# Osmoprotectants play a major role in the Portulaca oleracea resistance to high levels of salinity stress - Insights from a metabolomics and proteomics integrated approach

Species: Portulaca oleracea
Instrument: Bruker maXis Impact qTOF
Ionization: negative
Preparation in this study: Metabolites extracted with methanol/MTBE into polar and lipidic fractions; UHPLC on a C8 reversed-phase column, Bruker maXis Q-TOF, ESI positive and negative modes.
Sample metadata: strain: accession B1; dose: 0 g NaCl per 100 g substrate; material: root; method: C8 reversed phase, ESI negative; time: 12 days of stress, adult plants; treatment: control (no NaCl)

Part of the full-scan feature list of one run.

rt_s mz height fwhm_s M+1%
453 207.1 2.0e4 4 13
453 304.1 4.4e3 4 21
457 149.0 6.9e2 4 -
463 355.1 9.4e2 2 -
470 165.0 1.3e3 12 -
470 121.0 1.0e3 14 -
474 431.2 9.4e2 3 -
519 206.1 1.9e3 4 -
527 581.2 1.2e3 4 -
532 611.2 8.6e2 4 -
535 521.2 2.5e3 4 32
539 175.0 6.8e2 2 -
555 162.1 3.9e3 5 -
555 147.0 9.4e2 5 -
555 178.1 2.4e3 5 -
572 359.1 1.4e3 5 -
577 187.1 1.3e3 5 -
613 235.9 6.9e2 5 -
629 241.1 4.3e3 5 14
630 235.9 6.0e2 7 -
630 263.1 8.0e2 5 -
634 175.0 5.6e2 2 -
639 337.1 1.2e3 6 -
640 323.1 6.6e2 3 -
650 235.9 6.4e2 11 -
651 116.9 6.0e2 3 -
652 175.0 6.6e2 5 -
658 235.9 6.6e2 2 -
661 235.9 6.2e2 6 -
661 175.0 6.8e2 3 -
667 175.0 6.2e2 6 -
671 355.2 1.1e3 5 -
671 235.9 6.0e2 5 -
675 175.0 5.9e2 8 -
679 235.9 7.1e2 6 -
680 325.2 7.2e2 8 -
693 190.9 5.8e2 3 -
695 235.9 8.8e2 50 -
696 242.2 2.8e3 5 -
700 190.9 6.4e2 3 -
703 175.0 6.8e2 7 -
725 190.9 7.1e2 7 -
727 175.0 7.2e2 11 -
729 190.9 6.8e2 9 -
734 311.2 6.2e2 3 -
735 235.9 8.9e2 16 -
736 146.9 5.5e2 4 -
736 175.0 7.1e2 8 -
739 297.2 2.0e3 27 -
748 175.0 7.6e2 2 -
750 146.9 6.0e2 3 -
752 190.9 7.6e2 12 -
754 339.2 5.6e2 5 -
754 175.0 7.6e2 3 -
754 221.1 6.7e2 2 -
756 235.9 7.2e2 12 -
757 175.0 5.8e2 4 -
759 115.9 6.0e2 2 -
761 190.9 8.1e2 16 -
762 339.2 6.7e2 3 -
763 175.0 7.0e2 2 -
769 243.2 6.2e2 2 -
770 175.0 7.4e2 3 -
776 144.9 7.8e2 8 -
778 235.9 8.4e2 3 -
780 175.0 6.8e2 7 -
789 190.9 7.2e2 15 -
790 175.0 6.9e2 5 -
793 389.1 1.9e3 5 -
793 297.2 6.4e2 4 -
795 321.1 3.5e4 5 14
795 277.1 6.8e3 4 16
795 421.1 1.1e3 4 -
795 165.0 5.5e2 2 -
801 297.2 7.2e2 7 -
805 312.2 7.2e2 4 -
805 190.9 7.0e2 11 -
810 297.2 7.1e2 15 -
813 309.2 1.3e3 12 -
817 277.1 1.4e3 6 -
817 149.0 9.0e2 4 -
817 249.1 6.8e2 2 -
817 321.1 2.8e4 4 16
817 389.1 1.8e3 5 -
817 411.1 8.0e2 2 -
821 90.9 5.5e2 4 -
822 89.0 6.4e2 5 -
826 190.9 5.4e2 3 -
827 89.0 5.8e2 3 -
831 90.9 5.6e2 5 -
832 311.2 2.2e4 27 -
832 89.0 6.0e2 2 -
833 297.2 7.9e2 7 -
834 379.2 1.3e3 21 -
836 89.0 5.5e2 2 -
838 312.2 3.5e3 27 -
840 216.9 6.2e2 2 -
840 89.0 5.8e2 3 -
843 90.9 7.9e2 16 -
844 114.9 6.2e2 5 -
845 192.9 8.5e2 12 -
845 313.2 1.2e3 22 -
847 192.9 8.5e2 12 -
847 146.9 6.7e2 4 -
851 461.1 1.6e3 8 -
851 323.1 2.8e3 3 -
853 681.2 7.2e2 1 -
853 665.3 2.4e3 4 34
853 121.0 1.4e3 7 -
853 233.2 7.3e2 2 -
853 321.1 2.6e5 6 14
853 277.1 8.1e4 5 11
853 421.1 8.5e3 5 25
853 389.1 1.6e3 8 -
853 462.1 7.8e2 6 -
854 427.1 6.4e2 5 -
854 411.1 1.4e3 9 -
867 90.9 9.9e2 46 -
869 192.9 1.1e3 47 -
870 146.9 7.7e2 13 -
872 89.0 8.3e2 19 -
875 146.9 7.0e2 8 -
877 379.2 1.0e3 30 -
878 118.9 8.3e2 7 -
878 216.9 7.2e2 3 -
881 291.2 2.9e3 6 -
881 132.9 7.0e2 9 -
883 184.9 6.4e2 4 -
886 326.2 6.7e2 5 -
887 353.2 7.0e2 7 -
889 216.9 7.2e2 11 -
891 113.9 6.9e2 5 -
891 146.9 7.4e2 10 -
893 184.9 6.8e2 7 -
895 277.1 2.5e3 10 24
897 84.0 9.0e2 11 -
899 307.2 8.4e2 6 -
899 216.9 6.7e2 12 -
900 445.1 1.1e3 6 -
900 453.1 7.6e2 4 -
900 261.2 7.3e2 3 -
900 305.2 3.6e4 6 15
900 373.2 5.9e3 7 18
901 184.9 7.0e2 7 -
901 441.2 5.6e2 2 -
902 100.9 9.4e2 11 -
902 90.9 6.8e2 8 -
903 326.2 7.0e2 2 -
903 146.9 5.0e2 2 -
907 407.2 6.7e2 3 -
910 165.0 5.4e2 4 -
911 216.9 6.0e2 7 -
913 341.2 6.6e2 4 -
914 319.2 2.5e3 7 -
914 299.3 8.5e2 8 -
914 184.9 7.1e2 13 -
915 117.9 3.0e3 22 -
918 216.9 7.0e2 2 -
919 116.9 2.1e4 98 -
920 339.2 8.2e3 56 -
922 100.9 1.7e3 46 -
922 434.3 6.0e2 10 -
923 200.9 6.2e2 5 -
923 184.9 6.6e2 7 -
924 113.9 1.9e3 43 -
924 340.2 1.8e3 94 -
925 114.9 1.2e3 75 -
925 181.0 6.2e2 3 -
927 265.1 6.6e2 2 -
929 341.2 6.5e2 1 -
930 99.9 8.8e3 59 -
930 160.9 8.0e2 5 -
930 118.9 7.8e2 7 -
932 212.9 6.2e2 3 -
933 115.9 4.5e4 70 -
933 339.2 9.1e3 85 -
935 434.3 7.3e2 4 -
936 379.2 7.1e2 3 -
936 312.8 7.6e2 4 -
936 184.9 6.5e2 6 -
938 118.9 5.8e2 3 -
938 212.9 1.0e3 9 -
940 160.9 8.2e2 16 -
941 312.8 7.2e2 9 -
941 265.1 6.4e2 5 -
941 121.0 6.4e2 4 -
942 379.2 6.2e2 9 -
942 200.9 8.4e2 15 -
942 118.9 7.1e2 5 -
943 325.2 6.1e3 36 -
943 305.2 5.6e2 4 -
944 132.9 3.0e3 51 -
945 341.2 6.5e2 3 -
945 212.9 7.7e2 7 -
945 145.9 1.2e3 55 -
947 144.9 7.4e3 79 -
947 455.3 1.1e3 3 -
948 409.2 1.0e3 4 -
948 103.0 7.0e2 3 -
949 118.9 6.7e2 3 -
